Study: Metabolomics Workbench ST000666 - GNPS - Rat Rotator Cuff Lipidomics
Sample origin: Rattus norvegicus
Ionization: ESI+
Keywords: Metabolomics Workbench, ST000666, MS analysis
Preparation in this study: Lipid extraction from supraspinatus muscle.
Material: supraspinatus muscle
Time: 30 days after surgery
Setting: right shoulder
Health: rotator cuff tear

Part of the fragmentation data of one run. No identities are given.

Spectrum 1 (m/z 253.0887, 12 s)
253.089 68
195.036 999
116.968 312
59.063 355

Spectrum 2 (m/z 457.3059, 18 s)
457.305 937
415.952 114
396.990 999
392.992 118
392.947 133
374.935 266
332.996 176
314.988 521
274.971 117
59.063 331

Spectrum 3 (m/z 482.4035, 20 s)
482.406 546
465.380 134
465.180 125
464.188 999
404.163 165
347.126 162
314.124 121
301.120 163
283.176 355
184.073 108

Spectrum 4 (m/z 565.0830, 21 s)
565.090 222
548.337 252
547.226 699
482.408 190
482.201 999
464.191 552
434.172 175
367.162 295
349.150 183
241.130 316

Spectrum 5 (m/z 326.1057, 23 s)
265.948 98
263.112 999
244.079 78
241.129 481
224.111 59
207.988 59
192.012 122
185.960 107
176.040 96
112.897 52

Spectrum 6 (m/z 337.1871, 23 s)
337.185 191
263.113 999
254.853 174
241.128 531
238.912 289
236.915 328
192.011 252
140.936 177
138.938 647
112.896 265

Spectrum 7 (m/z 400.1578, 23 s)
337.181 374
317.922 475
301.950 712
301.906 370
263.112 562
219.947 604
218.943 390
203.931 999
201.932 739
136.940 963

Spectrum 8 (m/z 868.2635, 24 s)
868.257 999
399.927 178
337.188 185
318.047 229
301.949 355
263.115 180
219.944 163
218.944 173
203.931 386
201.932 317

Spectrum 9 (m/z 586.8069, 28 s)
578.900 345
520.985 516
488.831 968
480.924 459
423.009 466
316.921 711
308.850 648
292.876 999
234.916 514
218.944 397

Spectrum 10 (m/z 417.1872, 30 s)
417.189 999
319.042 243
318.920 156
317.043 75
316.923 52
236.916 73
220.941 65
218.944 66
176.876 70
136.940 48

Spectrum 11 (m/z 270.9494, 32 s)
270.949 507
252.201 82
252.116 73
252.081 67
241.131 999
224.105 86
210.148 50
209.060 47
170.094 108
168.118 51

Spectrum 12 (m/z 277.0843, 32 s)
277.084 999
271.126 14
271.105 37
270.948 117
259.167 13
252.138 36
241.129 280
235.167 13
224.101 29
170.094 22

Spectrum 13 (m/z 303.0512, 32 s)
303.051 877
277.181 104
277.121 48
277.085 999
270.949 89
258.934 50
241.128 155
138.938 67

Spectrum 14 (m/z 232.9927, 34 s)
232.992 999
228.220 63
228.196 639
214.178 224
211.171 200
197.127 78
193.160 284
175.148 453
154.121 205
147.115 63

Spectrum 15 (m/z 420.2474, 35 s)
420.253 227
409.247 176
409.165 999
408.992 175
404.191 66
387.180 683
387.133 52
387.003 52
267.126 67
266.157 56

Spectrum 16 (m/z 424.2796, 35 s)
420.258 516
409.272 81
409.163 999
409.012 84
404.208 89
387.182 712
387.015 71
369.166 95
326.208 150
266.151 72

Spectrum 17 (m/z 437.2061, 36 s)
424.280 675
424.220 119
420.266 150
420.247 397
409.264 177
409.202 143
409.164 999
408.998 246
404.212 156
387.183 692

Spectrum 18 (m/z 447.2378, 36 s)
447.242 568
441.275 134
441.236 122
441.191 242
441.133 999
437.197 834
409.165 119
387.016 87
195.034 106
59.062 230

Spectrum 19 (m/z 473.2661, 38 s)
473.267 999
453.169 413
59.063 254

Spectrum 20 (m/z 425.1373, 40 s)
425.139 999
415.285 20
415.213 391
415.177 27
415.099 16
414.871 16
372.243 276
356.214 49
337.109 30
281.137 16

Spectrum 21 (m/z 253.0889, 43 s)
253.089 60
237.084 64
195.036 999
116.968 309
59.063 397

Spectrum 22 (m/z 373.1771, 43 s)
368.281 406
351.277 57
350.277 38
333.286 37
332.153 88
315.124 211
253.083 48
195.034 312
149.060 456
59.063 999

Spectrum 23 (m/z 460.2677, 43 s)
460.270 369
415.214 310
373.300 168
373.249 999
373.177 449
368.281 794
332.151 222
315.127 165
195.034 357
149.063 279

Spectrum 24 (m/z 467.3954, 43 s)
467.394 322
460.271 958
415.208 636
373.323 152
373.249 999
373.178 364
368.286 493
315.125 139
195.037 154
59.063 165

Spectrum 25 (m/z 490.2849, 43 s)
490.283 999
467.393 62
460.350 54
460.290 98
460.258 104
415.213 97
373.241 181
373.177 56
368.279 155
315.126 114

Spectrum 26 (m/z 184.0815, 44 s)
161.076 77
161.065 273
143.055 293
143.021 73
142.034 187
124.025 275
119.019 188
111.005 619
101.009 999
82.999 493

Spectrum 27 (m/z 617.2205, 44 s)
615.233 82
614.184 882
558.167 999
557.164 89
555.170 206
499.154 130

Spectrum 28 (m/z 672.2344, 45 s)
672.233 85
656.167 36
654.130 170
617.182 999
614.187 254
610.143 80
594.166 34
558.167 327

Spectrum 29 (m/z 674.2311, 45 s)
674.230 245
672.142 117
617.180 155
616.179 999
614.182 409
558.167 40
557.164 33

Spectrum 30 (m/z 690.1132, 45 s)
690.113 40
674.231 134
672.135 30
617.186 43
616.179 999
614.185 344
557.166 79

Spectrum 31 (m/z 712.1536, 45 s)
712.160 102
698.180 358
674.241 50
670.155 63
656.170 999
638.156 154
616.178 352
614.180 115
594.168 106
521.141 176

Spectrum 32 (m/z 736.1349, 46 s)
736.134 167
714.155 521
694.123 40
672.143 999
656.170 116
654.136 110
618.185 93
616.179 138
610.143 234
537.112 42

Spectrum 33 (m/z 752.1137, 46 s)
752.108 331
736.131 368
714.153 375
694.124 154
672.142 999
656.165 127
618.181 187
617.180 71
616.178 169
610.141 201

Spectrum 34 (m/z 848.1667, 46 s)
848.165 158
810.210 485
616.179 999
557.165 46

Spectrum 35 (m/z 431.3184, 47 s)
431.316 193
370.295 999
311.223 33
277.216 51
264.233 55
256.995 72
237.084 225
219.175 546
203.145 76
195.036 142

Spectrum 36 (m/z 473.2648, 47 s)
473.266 668
431.321 297
431.282 106
370.298 999
370.219 64
311.220 63
237.081 219
219.175 322
195.038 277
59.063 468

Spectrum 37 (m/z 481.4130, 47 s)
481.407 375
473.327 154
473.263 999
431.341 201
431.191 183
370.294 480
237.083 285
219.176 226
195.036 326
59.064 223

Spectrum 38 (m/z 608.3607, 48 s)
608.357 476
481.430 150
481.411 568
473.268 999
431.192 213
370.290 644
237.086 250
219.179 268
195.034 159
184.071 398

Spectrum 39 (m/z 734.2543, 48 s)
734.252 70
674.230 253
619.186 370
616.178 999
560.174 44

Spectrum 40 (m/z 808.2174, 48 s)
808.213 348
734.255 36
674.231 164
619.185 163
616.179 999
614.183 346

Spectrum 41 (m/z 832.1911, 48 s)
832.185 999
808.211 670
674.230 102
656.172 145
638.161 71
619.187 88
616.179 519
614.183 814
594.167 42
555.167 35

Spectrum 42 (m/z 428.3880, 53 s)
343.260 57
343.150 95
301.116 77
294.206 112
278.010 91
259.997 83
255.116 80
221.118 247
163.075 999
59.064 158

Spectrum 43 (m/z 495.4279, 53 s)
495.429 999
437.375 320
428.390 87
428.363 36
428.280 36
428.040 62
402.319 31
294.211 43
163.074 51
59.063 331

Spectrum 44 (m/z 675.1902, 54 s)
633.178 128
617.181 999
616.178 697
615.186 310
571.182 49
558.170 45
557.163 126
498.152 50

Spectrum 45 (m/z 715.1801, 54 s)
675.231 232
673.145 375
655.136 177
617.181 999
616.179 278
615.187 263
614.186 32
611.146 72
558.172 61
557.166 54

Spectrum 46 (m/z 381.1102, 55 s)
381.109 999
299.165 27
257.142 36
239.138 20
221.118 239
203.104 28
193.121 15
179.105 111
165.055 137
161.095 42

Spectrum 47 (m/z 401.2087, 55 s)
401.207 332
381.261 61
381.178 34
381.110 623
221.116 42
59.063 999

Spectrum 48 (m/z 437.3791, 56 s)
437.375 999
403.322 66
402.338 172
401.351 73
401.257 65
401.206 760
385.312 165
384.326 113
381.110 794
367.293 76

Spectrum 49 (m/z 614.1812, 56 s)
614.183 999
612.240 11
555.166 128
496.154 21
440.338 319
437.377 18

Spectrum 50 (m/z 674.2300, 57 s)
674.230 243
616.178 999
614.182 434
557.164 54
555.167 48

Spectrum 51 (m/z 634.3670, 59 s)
634.374 755
617.182 999
616.325 77
616.171 80
572.183 140
561.156 51
558.166 91
499.151 108
217.019 419
184.073 282

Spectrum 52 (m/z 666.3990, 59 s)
666.399 999
634.371 302
634.310 25
634.182 225
617.185 421
616.181 40
572.182 48
558.168 46
499.154 62
184.073 342

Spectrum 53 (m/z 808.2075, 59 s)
808.212 999
666.401 681
634.373 44
634.179 38
617.181 77
616.176 43
614.183 998
184.073 89

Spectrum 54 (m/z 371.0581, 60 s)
335.290 379
329.008 501
310.994 313
268.952 713
268.262 574
235.003 340
195.034 999
184.855 261
159.023 391
59.062 961

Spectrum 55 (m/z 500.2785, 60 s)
500.275 229
468.310 999
450.305 52
422.329 610
371.056 104
359.260 167
329.012 45
268.263 57
195.037 49
184.073 525

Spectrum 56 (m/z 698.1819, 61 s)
698.181 617
656.170 999
652.384 182
652.148 52
638.158 347
626.160 47
596.359 123
594.169 160
521.142 158
184.073 41

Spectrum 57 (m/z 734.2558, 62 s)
734.258 60
698.182 129
674.231 229
656.169 390
616.180 999
594.170 40
521.142 43

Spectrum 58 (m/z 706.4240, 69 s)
706.429 206
610.371 999
568.345 70
184.073 201

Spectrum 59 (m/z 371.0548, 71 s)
371.053 778
329.008 255
310.995 163
301.141 999
279.157 325
279.091 183
219.056 137
205.083 255
195.035 965
149.023 775

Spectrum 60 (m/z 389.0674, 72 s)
389.064 42
371.055 220
329.006 34
301.141 32
195.035 999
116.967 102

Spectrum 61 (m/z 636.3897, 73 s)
636.387 999
590.439 71
590.327 438
582.297 557
531.248 231
523.217 225
472.345 395
448.342 816
407.266 51
184.073 448

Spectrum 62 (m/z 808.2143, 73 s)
808.214 999
636.388 440
616.173 46
614.184 899
590.323 118
582.301 163
531.251 47
472.343 93
448.346 171
184.072 140

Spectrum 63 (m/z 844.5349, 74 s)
844.536 356
826.523 51
810.209 483
650.139 74
616.179 999
557.167 48
184.073 53

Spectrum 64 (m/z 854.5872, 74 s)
854.585 923
844.535 999
844.171 195
837.567 60
826.526 118
810.211 272
650.138 225
616.180 457
184.073 82

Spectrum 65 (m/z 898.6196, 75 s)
898.611 999
854.583 912
854.255 65
844.535 301
844.176 75
837.557 65
826.529 59
810.210 82
650.141 62
616.179 119

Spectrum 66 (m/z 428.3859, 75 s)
428.382 540
399.329 999
399.253 975
355.318 493
355.225 212
337.313 519
319.296 181
299.161 295
199.071 145
59.063 699

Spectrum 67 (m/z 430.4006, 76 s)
430.406 684
428.386 761
428.296 259
399.327 999
399.249 769
355.315 337
337.320 151
337.230 358
299.160 337
59.063 635

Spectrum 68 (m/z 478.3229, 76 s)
478.321 999
442.353 806
434.258 30
337.274 293

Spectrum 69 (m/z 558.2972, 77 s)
558.296 999
548.335 64
548.274 265
542.322 596
505.236 103
502.296 209
499.222 261
494.325 85
483.247 212
361.273 207

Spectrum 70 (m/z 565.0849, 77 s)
558.295 999
548.270 163
542.321 394
502.290 99
499.222 245
483.251 139
371.053 777
361.270 133
329.007 97
195.034 213

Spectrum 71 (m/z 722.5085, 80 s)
722.507 999
705.481 126
704.418 23
686.402 35
596.338 290
424.343 23
291.233 36
247.204 17
184.073 124
177.111 16

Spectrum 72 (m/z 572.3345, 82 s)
572.337 999
552.340 52
552.270 54
544.342 532
526.334 40
184.073 716

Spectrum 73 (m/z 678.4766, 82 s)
678.481 999
661.455 119
618.184 475
617.183 65
616.188 20
572.337 521
544.343 95
484.122 47
291.232 35
184.073 165

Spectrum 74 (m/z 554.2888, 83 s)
554.289 636
448.344 712
413.270 999

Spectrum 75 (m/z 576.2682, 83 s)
576.272 127
554.289 623
533.231 40
496.423 37
448.344 216
413.270 999

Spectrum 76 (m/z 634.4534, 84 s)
634.454 999
617.427 180
617.181 54
576.327 45
576.271 37
554.290 96
448.346 22
413.269 119
291.233 54
184.073 60

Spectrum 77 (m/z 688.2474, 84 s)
688.247 152
634.453 999
634.376 215
634.184 101
630.195 632
628.198 48
617.429 235
617.184 75
291.233 51
184.074 88

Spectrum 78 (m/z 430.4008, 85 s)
430.403 564
372.351 217
372.053 88
355.327 151
354.338 468
336.324 215
319.299 207
195.039 163
184.075 115
59.064 999

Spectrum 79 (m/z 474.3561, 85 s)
474.356 999
430.400 759
430.354 120
372.347 325
372.056 94
355.322 56
354.340 380
319.309 74
195.037 81
184.071 122

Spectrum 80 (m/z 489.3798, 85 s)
489.375 492
474.393 81
474.358 999
430.406 321
372.351 183
372.059 74
355.325 113
354.338 178
319.304 136
184.074 52

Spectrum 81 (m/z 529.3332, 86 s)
506.291 34
496.340 317
478.334 31
388.293 354
387.291 999
365.266 50

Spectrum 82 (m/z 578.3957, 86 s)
530.288 739
530.232 72
529.314 154
528.311 309
520.339 571
496.353 62
389.271 999
388.294 248
387.291 359
184.073 169

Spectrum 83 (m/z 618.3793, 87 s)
618.376 983
590.428 999
578.345 175
573.405 282
559.176 100
530.286 217
520.345 215
389.268 159
291.235 82
184.073 354

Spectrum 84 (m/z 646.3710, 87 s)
646.363 179
618.380 669
618.313 169
618.185 999
590.429 439
578.351 60
573.408 149
559.169 168
520.345 122
184.074 294

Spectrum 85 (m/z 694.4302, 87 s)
694.428 900
668.418 999
658.399 149
650.399 143
646.398 196
632.396 824
618.382 535
618.184 660
590.430 384
184.073 992

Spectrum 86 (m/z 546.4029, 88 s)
529.372 769
528.343 87
403.233 168
371.054 196
335.259 45
329.005 47
291.232 131
247.205 78
195.036 123
184.073 999

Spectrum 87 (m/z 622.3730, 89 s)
622.375 756
546.399 939
546.361 999
529.373 461
528.344 41
481.359 35
403.236 102
291.232 62
247.206 35
184.073 568

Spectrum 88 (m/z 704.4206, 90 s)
704.412 999
686.405 26
666.421 870
646.395 32
622.377 80
184.073 327

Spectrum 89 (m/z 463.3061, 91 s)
463.301 463
458.347 559
441.320 700
403.212 70
400.342 999
315.181 531
291.236 97
217.016 259
209.119 91
165.093 86

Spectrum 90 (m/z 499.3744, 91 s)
463.303 970
458.349 691
441.325 740
400.342 999
315.181 300
247.207 99
217.019 214
186.080 63
184.073 182
59.065 68

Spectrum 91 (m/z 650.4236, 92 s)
534.294 310
520.339 872
518.326 270
508.346 65
502.335 69
496.343 64
485.352 58
475.224 108
459.253 71
184.073 999

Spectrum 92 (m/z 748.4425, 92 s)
748.452 300
650.402 999
630.192 81
534.293 71
520.343 127
518.325 51
184.073 246

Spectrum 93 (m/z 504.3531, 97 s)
504.347 848
496.342 546
478.331 307
445.286 43
419.257 41
363.290 148
313.274 145
184.073 999
166.062 39

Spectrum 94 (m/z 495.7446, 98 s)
478.328 299
313.273 87
184.073 999
104.105 143
59.064 36

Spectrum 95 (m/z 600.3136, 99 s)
600.322 894
583.444 265
524.352 999
522.356 592
518.325 287
459.251 141
437.206 95
185.076 63
184.073 406
104.107 63

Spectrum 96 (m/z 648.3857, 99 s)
648.391 999
600.461 288
600.320 114
583.443 50
524.358 19
524.334 14
522.357 26
518.322 51
459.251 31
184.073 298

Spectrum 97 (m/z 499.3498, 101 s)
499.350 999
481.336 52
462.299 222
444.370 312
444.291 37
308.297 29
290.285 35
186.077 82
185.076 75
184.073 107

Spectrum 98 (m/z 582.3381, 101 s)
524.345 73
499.350 999
481.337 72
462.297 81
444.370 120
441.321 280
341.304 44
186.078 61
185.077 62
184.072 324

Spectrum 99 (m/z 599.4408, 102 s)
599.441 169
594.377 999
594.313 200
534.292 32
184.073 287

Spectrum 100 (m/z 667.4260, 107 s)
667.433 393
650.411 32
649.415 38
632.396 187
616.367 65
616.181 999
557.165 236
498.149 43
433.293 30
184.073 163

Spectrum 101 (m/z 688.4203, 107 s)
688.421 999
667.432 272
650.406 29
649.420 20
632.394 163
628.226 17
616.180 158
570.175 103
557.166 29
184.073 328

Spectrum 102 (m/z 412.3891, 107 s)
412.392 231
218.021 107
217.029 54
217.018 186
59.063 999

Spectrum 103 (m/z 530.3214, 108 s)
530.327 119
522.358 999
504.346 171
389.305 172
339.290 48
184.074 573

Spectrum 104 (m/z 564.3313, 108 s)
564.332 235
560.316 804
530.333 273
522.357 999
504.339 100
501.238 164
423.312 260
389.306 411
339.288 87
184.073 180

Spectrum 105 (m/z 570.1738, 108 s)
570.171 704
564.354 397
564.325 360
560.315 999
530.320 334
522.356 982
504.353 210
501.239 246
423.312 720
389.304 371

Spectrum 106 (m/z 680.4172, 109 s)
632.395 999
632.181 102
622.388 274
620.394 488
620.343 32
620.317 58
573.264 40
184.073 303

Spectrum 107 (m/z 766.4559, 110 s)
707.358 125
680.439 508
680.402 235
680.170 86
632.394 999
622.390 906
620.394 370
620.326 148
572.185 214
184.073 163

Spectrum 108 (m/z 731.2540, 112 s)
731.252 847
548.370 999
548.316 424
544.337 359
537.226 243
489.236 66
485.265 134
445.023 372
427.011 229
184.073 267

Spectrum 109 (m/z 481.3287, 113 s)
463.303 348
424.353 595
420.262 85
407.337 497
340.294 999
339.292 176
309.300 88
240.100 89
184.072 181
181.026 111

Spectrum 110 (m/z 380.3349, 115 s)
380.339 90
363.311 396
350.325 157
337.209 186
333.302 999
320.200 213
319.196 462
282.283 330
195.122 87
151.097 146

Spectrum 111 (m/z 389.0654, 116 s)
389.067 56
371.055 188
363.313 43
333.302 55
195.037 999
116.968 110

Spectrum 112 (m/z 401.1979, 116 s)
401.198 152
389.065 41
371.056 200
333.300 33
319.195 60
195.036 999

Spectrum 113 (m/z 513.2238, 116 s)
513.223 248
504.342 45
504.312 52
495.355 32
480.345 999
339.292 105
319.195 41
264.062 39
186.078 33
184.073 84

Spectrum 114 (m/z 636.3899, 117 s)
636.390 999
622.407 518
513.368 32
513.221 21
496.339 17
480.347 51
184.073 461

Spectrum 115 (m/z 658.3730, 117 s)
658.371 106
636.389 999
622.408 289
617.193 33
184.073 310

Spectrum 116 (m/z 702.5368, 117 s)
702.538 494
685.514 70
660.515 57
660.426 999
658.511 224
658.406 138
658.368 134
636.391 606
622.415 149
184.074 337

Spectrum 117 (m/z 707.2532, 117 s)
707.245 131
702.542 694
702.432 727
660.430 999
658.504 216
658.413 168
636.392 580
445.026 128
427.011 98
184.074 350

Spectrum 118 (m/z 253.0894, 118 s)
253.089 57
195.036 999
116.968 358
59.063 419
